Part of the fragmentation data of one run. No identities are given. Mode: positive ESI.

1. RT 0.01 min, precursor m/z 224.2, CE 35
52.1,15.0
88.6,14.4
129.7,14.3
173.8,13.5
183.1,12.9
204.8,14.0
207.0,41.0
207.2,100.0
214.6,12.4
220.1,12.7

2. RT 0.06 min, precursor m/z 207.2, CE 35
73.2,9.7
77.7,10.2
86.3,10.3
99.6,9.7
107.1,10.7
145.1,21.3
151.1,51.2
201.7,10.6
207.2,23.3
207.2,100.0

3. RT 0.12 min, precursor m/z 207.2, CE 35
52.1,11.5
104.4,11.5
111.2,11.8
127.9,12.7
145.1,26.9
148.0,12.4
151.1,60.2
157.1,11.7
207.2,15.8
207.2,100.0

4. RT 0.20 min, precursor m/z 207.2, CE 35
52.1,15.7
64.1,11.9
128.8,13.3
142.6,11.7
145.1,21.7
148.6,11.1
151.1,56.5
168.5,10.9
207.2,24.4
207.2,100.0

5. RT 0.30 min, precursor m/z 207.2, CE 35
52.1,11.8
115.2,9.9
124.0,9.9
133.1,10.2
139.4,10.8
145.1,19.1
151.1,78.4
202.2,10.6
207.2,21.9
207.2,100.0

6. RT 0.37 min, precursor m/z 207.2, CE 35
52.1,11.3
92.4,10.8
94.5,9.4
122.6,9.3
133.1,11.6
145.1,23.4
151.1,10.7
151.1,51.6
207.2,18.7
207.2,100.0

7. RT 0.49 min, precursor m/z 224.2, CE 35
52.1,19.8
65.9,19.9
92.6,18.1
115.2,19.8
115.6,20.0
122.4,20.6
133.1,19.3
207.0,40.3
207.2,100.0
217.5,18.7

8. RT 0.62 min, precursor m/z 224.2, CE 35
52.1,19.7
82.0,19.3
92.9,18.8
114.6,20.3
118.6,19.4
135.8,19.0
207.0,47.6
207.2,21.5
207.2,100.0
220.0,21.3

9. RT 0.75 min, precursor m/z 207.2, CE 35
75.5,9.6
77.8,9.0
122.9,9.4
130.3,8.4
133.9,9.9
145.1,17.3
151.1,61.5
167.6,10.0
207.2,24.0
207.2,100.0

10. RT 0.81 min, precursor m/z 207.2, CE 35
52.1,13.3
85.2,10.4
106.2,10.7
121.5,10.5
129.9,11.3
145.1,24.8
151.1,58.3
205.1,11.5
207.2,21.7
207.2,100.0

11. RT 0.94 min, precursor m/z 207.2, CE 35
52.1,5.4
85.7,4.4
88.7,5.1
96.1,4.4
103.6,5.3
114.7,5.5
145.1,9.2
151.1,32.7
207.2,14.2
207.2,100.0

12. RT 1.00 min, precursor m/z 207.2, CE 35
52.1,12.3
98.3,12.5
116.2,12.1
122.3,11.7
132.1,12.0
137.2,11.4
145.1,26.3
151.1,83.1
207.2,16.4
207.2,100.0

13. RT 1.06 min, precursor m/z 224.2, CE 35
52.1,20.2
66.5,12.4
75.4,13.2
105.9,12.9
127.4,12.6
131.8,13.4
207.0,29.7
207.2,16.6
207.2,100.0
222.3,12.7

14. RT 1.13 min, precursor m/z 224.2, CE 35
52.1,16.6
76.0,8.8
76.9,9.5
77.3,9.2
87.8,8.6
96.0,8.9
119.7,9.1
159.1,9.8
207.0,35.1
207.2,100.0

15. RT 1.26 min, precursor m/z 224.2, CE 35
52.1,51.2
52.3,46.7
56.3,40.1
60.6,42.9
81.3,44.7
99.6,39.7
107.1,40.5
137.5,41.0
195.9,41.4
207.2,100.0

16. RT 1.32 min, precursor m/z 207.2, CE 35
52.1,13.4
74.7,10.5
75.0,10.3
82.2,11.5
104.4,10.5
111.3,10.6
145.1,35.0
151.1,68.7
207.2,23.7
207.2,100.0

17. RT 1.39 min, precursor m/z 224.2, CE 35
52.1,19.9
75.0,18.4
108.8,20.0
202.1,20.3
207.0,29.2
207.2,26.8
207.2,100.0
209.0,23.1
214.0,18.2
221.0,18.4

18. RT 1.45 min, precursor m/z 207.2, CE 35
75.5,9.8
93.5,9.7
103.3,10.3
121.5,11.0
126.1,9.4
145.1,22.6
151.1,54.3
157.7,9.2
207.2,17.2
207.2,100.0

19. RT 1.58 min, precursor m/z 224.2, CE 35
53.3,12.2
69.5,11.2
81.3,11.1
116.6,11.5
116.8,11.0
126.9,11.1
190.2,13.2
207.0,62.1
207.2,12.7
207.2,100.0

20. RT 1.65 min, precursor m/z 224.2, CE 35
52.1,18.6
77.7,15.4
86.0,14.0
89.9,13.3
136.5,13.3
191.4,13.7
203.0,13.4
207.0,26.0
207.2,16.4
207.2,100.0

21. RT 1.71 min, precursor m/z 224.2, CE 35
93.1,20.2
108.0,19.4
109.5,20.2
165.4,22.7
184.4,20.6
207.0,34.3
207.2,22.3
207.2,100.0
210.6,20.3
213.7,20.6

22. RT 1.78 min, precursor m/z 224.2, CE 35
59.8,9.2
79.1,9.1
105.4,8.7
120.1,8.6
127.1,8.5
169.5,9.3
207.0,39.9
207.2,14.3
207.2,100.0
220.3,9.2

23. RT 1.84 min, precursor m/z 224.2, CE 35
52.1,13.0
63.6,11.4
92.8,11.2
106.0,12.8
139.9,11.4
153.7,12.8
161.3,11.5
194.6,11.3
207.0,32.5
207.2,100.0

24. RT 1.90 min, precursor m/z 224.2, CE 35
52.1,13.6
83.0,9.0
116.2,9.2
142.0,8.9
180.9,9.7
186.2,9.0
188.6,9.4
207.0,32.5
207.2,100.0
216.1,9.8

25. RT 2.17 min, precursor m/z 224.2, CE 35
52.1,21.1
71.0,15.3
142.9,14.3
143.5,15.0
147.6,15.3
174.7,14.7
207.0,30.5
207.2,15.8
207.2,100.0
209.0,18.2

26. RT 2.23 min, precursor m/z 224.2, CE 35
51.5,14.0
97.0,14.0
110.5,13.0
113.5,13.8
140.7,13.5
159.8,14.1
207.0,49.6
207.2,16.9
207.2,100.0
220.9,12.7

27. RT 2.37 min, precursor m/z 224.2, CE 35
52.1,10.1
60.3,10.5
102.1,9.2
123.5,9.1
153.4,10.7
171.6,10.7
207.0,30.7
207.2,13.7
207.2,100.0
217.9,9.6

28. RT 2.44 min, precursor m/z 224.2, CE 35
52.1,14.3
61.8,10.6
123.8,11.3
132.7,10.3
163.7,10.6
177.4,10.8
207.0,16.1
207.2,16.7
207.2,100.0
218.4,11.1

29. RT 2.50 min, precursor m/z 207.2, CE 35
76.9,9.2
94.5,9.9
108.5,9.6
113.4,9.3
145.1,21.3
151.1,56.6
186.3,10.2
205.3,9.3
207.2,13.4
207.2,100.0

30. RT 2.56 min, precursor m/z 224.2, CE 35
52.1,12.9
71.8,10.3
130.8,9.7
141.8,10.2
161.3,8.6
169.6,9.3
172.7,8.6
184.8,11.0
207.0,17.0
207.2,100.0

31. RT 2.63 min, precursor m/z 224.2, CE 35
52.1,16.4
76.2,10.6
92.0,11.8
121.6,11.0
150.0,11.7
185.2,10.4
207.0,18.8
207.2,16.9
207.2,100.0
221.4,10.9

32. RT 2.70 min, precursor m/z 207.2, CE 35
52.1,12.6
98.1,9.9
116.4,10.1
135.1,12.5
145.1,27.6
151.1,64.2
161.2,9.7
201.4,12.1
207.2,31.4
207.2,100.0

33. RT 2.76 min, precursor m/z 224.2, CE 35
65.7,11.6
68.9,13.2
85.6,12.1
137.5,12.1
171.5,12.0
172.7,12.2
207.0,19.9
207.2,100.0
209.5,11.7
218.0,11.9

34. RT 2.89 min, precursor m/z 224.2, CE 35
50.6,22.1
56.4,23.8
64.6,21.4
65.0,20.5
66.2,24.3
93.1,22.5
143.0,22.1
188.0,21.2
207.0,73.7
207.2,100.0

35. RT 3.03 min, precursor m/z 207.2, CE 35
52.1,13.7
124.9,11.7
125.3,11.5
133.1,12.9
135.4,10.5
145.1,18.7
151.1,61.2
178.2,10.5
207.2,18.6
207.2,100.0

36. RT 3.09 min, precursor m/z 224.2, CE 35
57.8,7.4
87.9,8.2
90.3,7.6
95.2,8.0
95.7,7.4
122.9,7.8
164.3,8.7
175.2,8.6
207.0,26.6
207.2,100.0

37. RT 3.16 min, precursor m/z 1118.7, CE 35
307.8,68.9
307.8,67.3
312.7,69.7
316.9,73.8
447.2,71.3
450.9,66.7
582.0,68.2
679.7,99.4
763.8,89.9
890.6,100.0

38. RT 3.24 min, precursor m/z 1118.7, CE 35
418.9,71.6
423.5,89.2
541.8,96.2
608.8,92.3
644.7,98.4
818.8,78.5
826.8,100.0
834.2,96.5
901.9,72.9
990.0,88.3

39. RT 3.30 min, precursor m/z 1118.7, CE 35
297.0,87.8
372.6,84.7
373.2,86.2
464.1,88.1
539.3,85.0
539.4,80.7
571.0,80.1
604.8,100.0
631.0,84.9
632.6,81.0

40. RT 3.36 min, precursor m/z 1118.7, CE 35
297.7,66.5
302.4,72.0
353.6,81.7
380.1,61.6
458.5,98.9
575.5,62.7
596.0,67.2
844.9,100.0
1013.8,89.3
1026.8,65.7

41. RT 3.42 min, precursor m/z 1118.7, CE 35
299.5,79.5
414.1,100.0
660.9,63.9
683.7,66.8
750.4,97.8
950.1,73.7
971.5,66.3
1060.6,72.3
1063.4,65.8
1100.2,65.8

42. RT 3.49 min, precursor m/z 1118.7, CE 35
314.3,77.7
423.8,75.3
428.7,55.0
441.5,57.4
451.7,70.9
524.8,58.7
631.8,56.8
699.7,83.8
769.9,63.3
823.5,100.0

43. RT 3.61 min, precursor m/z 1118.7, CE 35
349.2,70.3
543.5,85.9
554.8,65.8
581.6,100.0
647.0,78.5
839.2,76.4
876.5,68.7
899.6,92.4
1053.1,67.8
1053.2,84.5

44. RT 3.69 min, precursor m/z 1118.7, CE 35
351.0,82.5
445.8,94.7
470.9,96.9
486.3,91.7
601.0,84.6
641.3,97.2
646.5,79.8
908.0,100.0
987.5,93.0
1058.4,93.7

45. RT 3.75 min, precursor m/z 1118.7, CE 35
405.7,79.9
408.8,83.8
451.8,89.8
452.7,84.7
494.0,76.7
536.3,85.5
627.0,100.0
648.2,83.7
835.7,69.5
1119.1,72.6

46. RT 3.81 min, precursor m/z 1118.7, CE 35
514.5,72.5
559.8,60.9
748.1,63.1
856.5,96.4
876.6,90.5
926.0,59.3
979.2,76.4
1026.3,69.4
1044.1,100.0
1068.3,73.3

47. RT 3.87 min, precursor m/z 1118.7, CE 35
377.9,80.7
436.5,88.7
446.9,91.3
448.6,72.9
477.5,80.9
508.3,79.1
516.9,71.1
635.5,74.4
708.8,100.0
851.2,84.3

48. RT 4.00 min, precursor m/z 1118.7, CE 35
295.2,81.9
544.2,90.3
720.5,92.7
722.3,92.1
782.2,100.0
806.2,84.3
892.2,74.4
907.9,80.9
955.2,70.9
1055.8,83.8

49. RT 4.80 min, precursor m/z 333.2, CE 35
143.6,4.6
287.2,20.0
287.2,100.0
305.2,42.7
312.9,3.6

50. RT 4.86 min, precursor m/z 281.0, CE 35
99.1,10.0
114.0,9.1
240.0,21.4
240.0,100.0
246.5,10.3
257.4,9.9
258.0,34.4
265.0,11.6
266.7,10.3
270.7,9.2

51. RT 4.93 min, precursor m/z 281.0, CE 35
85.2,7.6
111.6,7.4
113.3,8.7
117.6,7.9
161.5,7.8
226.4,8.0
240.0,25.3
240.0,100.0
258.0,30.2
273.7,7.4

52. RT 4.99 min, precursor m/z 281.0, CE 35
83.6,3.8
120.0,6.0
121.5,4.3
145.7,4.4
173.3,4.0
240.0,21.6
240.0,100.0
258.0,5.1
258.0,33.7
267.4,4.6

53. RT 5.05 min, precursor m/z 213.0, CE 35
52.1,100.0
70.4,79.4
75.5,71.4
77.6,71.8
90.4,73.3
102.6,73.5
131.6,79.3
171.4,85.2
196.8,71.6
199.9,71.4

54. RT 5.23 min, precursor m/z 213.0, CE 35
52.1,100.0
55.5,78.7
63.2,75.8
89.2,80.3
97.3,84.2
107.3,74.9
108.9,79.3
109.0,90.2
202.2,75.3
203.7,75.3

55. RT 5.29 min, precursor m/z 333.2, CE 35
143.6,4.1
287.2,17.8
287.2,100.0
305.2,5.0
305.2,33.9

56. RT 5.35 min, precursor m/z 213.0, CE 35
52.1,95.6
83.9,100.0
106.5,89.4
136.8,91.3
145.4,95.5
150.0,90.1
156.0,89.4
160.7,97.3
171.7,89.4
171.9,88.8

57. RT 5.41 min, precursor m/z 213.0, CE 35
60.1,73.2
73.6,74.3
85.3,81.7
95.6,83.6
103.0,77.3
103.2,100.0
123.9,78.7
147.6,86.7
153.0,79.5
155.8,73.5

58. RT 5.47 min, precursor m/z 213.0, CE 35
60.0,91.2
69.9,100.0
77.7,86.6
78.8,91.5
103.7,90.2
143.6,90.5
147.4,86.6
189.2,89.3
198.4,86.9
209.9,94.4

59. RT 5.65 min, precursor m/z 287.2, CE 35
68.4,83.9
70.0,82.3
70.8,81.3
80.8,87.6
83.2,91.4
85.5,100.0
86.3,90.9
102.7,86.2
109.3,82.6
150.7,83.7

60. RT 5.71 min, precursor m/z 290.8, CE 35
103.4,9.0
206.9,100.0
290.8,6.7

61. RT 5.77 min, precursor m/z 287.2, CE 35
134.5,6.0
206.9,5.4
250.9,5.6
250.9,19.2
268.9,22.0
268.9,100.0
287.2,6.6

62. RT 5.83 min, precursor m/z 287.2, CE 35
68.9,3.5
91.3,3.7
94.7,3.9
107.4,3.6
116.6,4.0
134.5,5.5
250.9,12.5
268.9,15.6
268.9,100.0
287.2,19.1

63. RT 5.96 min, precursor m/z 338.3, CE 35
124.6,11.1
249.2,100.0

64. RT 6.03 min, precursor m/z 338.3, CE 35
124.6,12.8
249.2,100.0

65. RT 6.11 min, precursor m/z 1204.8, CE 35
356.2,69.0
448.0,100.0
453.3,66.9
627.0,71.4
875.4,82.4
996.2,89.0
1046.3,67.6
1078.4,75.6
1100.8,64.7
1184.2,75.7

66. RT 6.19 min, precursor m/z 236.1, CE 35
80.4,4.4
82.1,4.6
87.6,4.7
117.6,4.4
118.1,5.6
126.5,4.4
140.7,4.3
236.0,4.9
236.2,27.1
236.2,100.0

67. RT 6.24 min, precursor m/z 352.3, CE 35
95.3,27.3
105.7,24.4
217.3,28.2
249.2,31.4
249.2,87.6
277.6,25.6
292.1,100.0
315.1,26.6
333.1,25.5
334.0,36.5

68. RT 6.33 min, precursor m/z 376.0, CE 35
154.0,10.5
308.0,100.0

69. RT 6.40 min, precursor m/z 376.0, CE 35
154.0,4.6
308.0,18.9
308.0,100.0

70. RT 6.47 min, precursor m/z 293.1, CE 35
70.7,76.7
75.8,100.0
81.7,79.7
107.3,76.9
144.7,88.9
167.5,77.9
177.8,84.4
206.0,83.2
215.1,82.2
276.6,81.2

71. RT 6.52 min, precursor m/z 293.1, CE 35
75.6,80.0
85.6,79.9
94.7,85.8
127.5,79.7
217.4,78.7
218.2,87.6
242.2,85.2
263.7,100.0
266.7,86.3
272.3,79.2

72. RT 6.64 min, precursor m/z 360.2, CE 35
162.6,16.7
259.1,6.7
277.1,6.7
289.1,9.4
289.1,28.8
307.1,20.6
325.1,43.3
325.1,100.0
343.1,16.3
343.1,69.0

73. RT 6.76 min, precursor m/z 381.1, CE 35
127.9,4.1
156.0,8.4
200.1,4.0
201.0,9.3
219.0,12.9
227.0,4.1
312.0,30.5
312.0,100.0
313.0,12.4
313.0,41.0

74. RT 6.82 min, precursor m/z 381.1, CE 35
139.7,16.3
143.6,16.0
152.1,14.1
153.9,17.1
160.0,14.6
291.0,16.3
312.0,14.6
312.0,100.0
313.0,40.2
370.0,18.1

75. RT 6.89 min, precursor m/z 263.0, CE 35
63.0,77.4
76.4,89.7
107.0,75.0
111.0,74.7
181.2,75.3
192.5,83.7
223.5,100.0
227.3,86.1
236.1,82.7
237.4,91.7

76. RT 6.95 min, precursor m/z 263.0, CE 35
90.7,30.7
108.7,30.7
130.9,32.6
131.4,30.9
198.7,30.5
236.2,32.3
238.9,30.1
245.1,100.0
250.0,31.8
254.7,30.1

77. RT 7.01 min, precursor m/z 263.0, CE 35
116.1,7.9
217.1,8.8
227.0,9.5
227.1,8.4
227.1,30.8
228.1,18.2
245.0,10.0
245.0,16.0
245.1,19.0
245.1,100.0

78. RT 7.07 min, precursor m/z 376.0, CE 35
154.0,10.4
308.0,100.0

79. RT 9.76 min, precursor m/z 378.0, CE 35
155.0,5.5
310.0,22.7
310.0,100.0

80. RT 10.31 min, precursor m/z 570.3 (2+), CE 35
270.7,5.8
539.3,5.7
539.8,4.0
541.3,16.7
541.3,100.0
541.8,11.0
541.8,64.9
542.3,19.9
561.3,11.5
561.8,7.3

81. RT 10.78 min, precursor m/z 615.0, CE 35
211.5,5.6
211.5,13.0
405.0,11.7
423.0,100.0
424.0,3.9

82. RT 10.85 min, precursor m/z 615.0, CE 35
211.5,5.6
211.5,13.7
405.0,6.0
423.0,100.0

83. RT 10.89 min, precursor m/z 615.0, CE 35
211.5,5.1
211.5,12.9
405.0,7.5
423.0,100.0

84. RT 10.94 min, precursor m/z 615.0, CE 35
211.5,5.2
211.5,13.0
405.0,9.2
423.0,100.0

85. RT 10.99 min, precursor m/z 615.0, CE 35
211.5,14.1
405.0,5.6
423.0,100.0

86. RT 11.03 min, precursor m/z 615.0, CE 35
211.5,5.6
211.5,13.3
405.0,4.4
423.0,100.0

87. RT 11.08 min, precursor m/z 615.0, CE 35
211.5,5.6
211.5,13.3
405.0,4.3
423.0,100.0

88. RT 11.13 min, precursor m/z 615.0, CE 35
211.5,5.8
211.5,13.7
405.0,7.3
423.0,100.0

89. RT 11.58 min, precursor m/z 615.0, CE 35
211.5,5.6
211.5,13.8
405.0,6.1
423.0,100.0

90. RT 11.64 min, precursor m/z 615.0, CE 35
211.5,15.8
405.0,9.3
423.0,100.0

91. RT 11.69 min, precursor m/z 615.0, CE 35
211.5,5.7
211.5,13.8
405.0,5.5
423.0,100.0

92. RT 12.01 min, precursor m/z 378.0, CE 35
93.0,10.8
149.8,10.6
174.3,10.6
308.0,22.4
308.0,100.0
309.0,11.8
309.0,72.0
310.0,12.4
310.0,79.5
342.3,10.6

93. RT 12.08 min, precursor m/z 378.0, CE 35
103.3,3.4
154.0,10.8
154.5,17.2
155.0,17.4
308.0,28.2
308.0,52.0
309.0,44.1
309.0,99.0
310.0,41.7
310.0,100.0

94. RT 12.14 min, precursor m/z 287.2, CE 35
72.5,90.5
75.7,91.8
109.1,93.8
121.6,91.9
121.8,90.1
150.5,93.2
153.8,100.0
197.1,85.0
202.1,92.1
213.4,85.3

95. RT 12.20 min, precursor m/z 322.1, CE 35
96.5,11.6
158.0,6.2
176.0,5.4
188.7,3.9
193.1,39.6
193.1,100.0
233.1,7.4
304.1,7.7
304.1,52.0
305.1,3.8

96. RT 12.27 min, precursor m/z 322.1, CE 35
96.5,16.4
176.0,3.7
193.1,100.0
233.1,5.9
304.1,6.5

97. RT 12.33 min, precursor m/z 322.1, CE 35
96.5,21.0
176.0,4.7
193.1,100.0
233.1,3.5
233.1,7.9
304.1,10.1

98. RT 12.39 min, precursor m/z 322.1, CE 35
96.5,19.5
176.0,3.9
193.1,100.0
233.1,7.0
304.1,9.0

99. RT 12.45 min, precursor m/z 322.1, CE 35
96.5,19.2
176.0,3.9
193.1,100.0
233.1,6.2
304.1,9.1

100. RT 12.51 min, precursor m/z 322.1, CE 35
96.5,23.0
176.0,3.5
193.1,100.0
233.1,3.3
233.1,6.5
304.1,11.5

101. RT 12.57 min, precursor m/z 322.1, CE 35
96.5,24.2
176.0,4.4
193.1,100.0
233.1,4.3
233.1,10.0
304.1,11.7

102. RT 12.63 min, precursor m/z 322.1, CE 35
96.5,21.5
176.0,5.0
193.1,100.0
233.1,3.5
233.1,8.1
304.1,8.9

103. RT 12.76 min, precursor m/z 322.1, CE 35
96.5,11.2
158.0,5.6
172.8,4.1
176.0,4.2
176.0,8.7
193.1,100.0
233.1,5.9
236.0,4.4
286.1,4.1
304.1,49.1

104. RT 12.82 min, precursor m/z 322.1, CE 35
96.5,18.7
176.0,3.6
193.1,100.0
233.1,5.7
304.1,8.3

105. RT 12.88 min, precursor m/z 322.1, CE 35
96.5,18.9
176.0,3.1
193.1,100.0
233.1,5.6
304.1,7.6

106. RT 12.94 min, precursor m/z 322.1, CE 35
96.5,18.5
176.0,3.8
193.1,100.0
233.1,3.0
233.1,7.2
304.1,7.9

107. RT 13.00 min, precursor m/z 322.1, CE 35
96.5,21.2
176.0,5.3
193.1,100.0
233.1,5.1
304.1,9.6

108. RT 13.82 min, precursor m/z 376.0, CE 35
154.0,10.4
308.0,100.0

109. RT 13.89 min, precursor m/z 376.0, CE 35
154.0,10.7
308.0,100.0

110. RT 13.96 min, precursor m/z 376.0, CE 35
154.0,10.4
308.0,100.0

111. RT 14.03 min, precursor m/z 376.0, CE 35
154.0,10.5
308.0,100.0

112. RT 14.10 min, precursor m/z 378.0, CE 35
103.0,3.5
154.0,13.1
154.5,17.4
155.0,15.3
308.0,33.5
308.0,64.7
309.0,100.0
310.0,38.4
310.0,93.8
333.1,3.5

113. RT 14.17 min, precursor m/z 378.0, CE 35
92.4,9.8
92.6,9.4
149.1,9.7
164.5,9.5
295.0,9.8
308.0,19.8
308.0,92.2
309.0,14.2
309.0,100.0
310.0,80.4

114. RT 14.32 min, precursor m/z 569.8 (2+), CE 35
270.7,5.9
539.3,4.0
539.8,4.1
541.3,17.1
541.3,100.0
541.8,10.9
541.8,60.4
542.3,19.3
561.3,12.9
561.8,7.0

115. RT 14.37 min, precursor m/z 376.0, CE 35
154.0,10.3
308.0,100.0

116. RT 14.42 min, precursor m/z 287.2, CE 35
82.5,90.5
90.5,83.0
95.1,100.0
102.9,78.3
116.0,80.4
131.5,83.5
132.2,92.8
221.2,88.1
239.2,88.9
266.5,94.8

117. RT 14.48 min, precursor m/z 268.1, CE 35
68.0,8.9
68.9,6.6
87.3,7.5
90.7,6.6
107.4,7.5
136.1,100.0
208.5,7.0
219.4,7.4
223.5,7.9
268.1,45.3

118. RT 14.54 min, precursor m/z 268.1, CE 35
67.5,13.9
68.0,14.4
73.2,14.8
131.6,15.3
136.1,100.0
149.0,14.6
169.3,13.9
223.5,13.8
243.4,13.9
259.4,14.4

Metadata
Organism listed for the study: Lotus japonicus
Mass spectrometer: LTQ-FT (Thermo Fisher Scientific)
Sample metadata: tissue: leaf; organism: Lotus japonicus; ecotype: B-129
Title: Metabolic profiling of flavonoids in Lotus japonicus
